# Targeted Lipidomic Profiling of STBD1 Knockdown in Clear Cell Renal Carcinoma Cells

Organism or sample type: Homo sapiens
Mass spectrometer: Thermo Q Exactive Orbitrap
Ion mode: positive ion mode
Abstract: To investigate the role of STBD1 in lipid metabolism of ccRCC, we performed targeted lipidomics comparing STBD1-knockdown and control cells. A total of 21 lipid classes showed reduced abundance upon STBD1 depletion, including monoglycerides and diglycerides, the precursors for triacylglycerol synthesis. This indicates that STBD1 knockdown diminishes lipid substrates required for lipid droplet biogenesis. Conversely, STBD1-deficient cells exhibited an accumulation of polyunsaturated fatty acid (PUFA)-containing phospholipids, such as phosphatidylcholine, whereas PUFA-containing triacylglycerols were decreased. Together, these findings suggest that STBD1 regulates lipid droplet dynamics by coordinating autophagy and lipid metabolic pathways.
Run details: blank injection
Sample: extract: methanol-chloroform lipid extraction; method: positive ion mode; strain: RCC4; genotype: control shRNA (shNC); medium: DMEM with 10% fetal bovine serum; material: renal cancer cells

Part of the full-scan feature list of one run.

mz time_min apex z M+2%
312.3263 3.86 2.2e4 - -
546.4378 3.86 2.1e4 - -
747.5357 3.86 2.0e4 2 -
602.4643 3.89 1.2e5 1 88
350.8926 3.89 4.3e4 - -
427.3402 3.89 3.5e4 - -
598.7816 3.89 2.3e4 3 -
541.2819 3.89 1.9e4 - -
482.8561 3.89 1.9e4 - -
897.6689 3.91 1.6e5 2 -
651.4050 3.91 1.2e5 1 -
423.3450 3.91 7.5e4 1 -
383.3521 3.91 6.6e4 - -
673.3870 3.91 5.6e4 1 -
716.5283 3.91 3.1e4 3 -
418.8801 3.91 3.0e4 - -
266.1729 3.91 2.8e4 - -
725.5224 3.91 2.6e4 2 -
365.3419 3.91 2.5e4 - -
217.0449 3.91 2.4e4 - -
295.9568 3.91 2.3e4 - -
816.5760 3.91 2.0e4 1 -
339.1546 3.91 1.9e4 - -
282.9051 3.91 1.9e4 - -
790.5601 3.91 1.7e4 - -
310.3106 3.94 4.1e4 - -
970.7163 3.94 2.5e4 2 -
524.4529 3.94 1.9e4 - -
653.1555 3.97 3.1e4 3 -
703.5094 3.97 2.5e4 2 -
529.3454 3.97 2.2e4 - -
750.5520 3.97 2.1e4 - -
428.3853 4.00 2.6e4 - -
681.4960 4.02 3.3e4 2 -
701.8533 4.02 3.3e4 3 -
491.4437 4.02 2.5e4 - -
414.4309 4.02 1.8e4 - -
750.8860 4.05 2.9e4 3 -
393.3703 4.05 2.8e4 - -
426.4673 4.08 4.1e4 - -
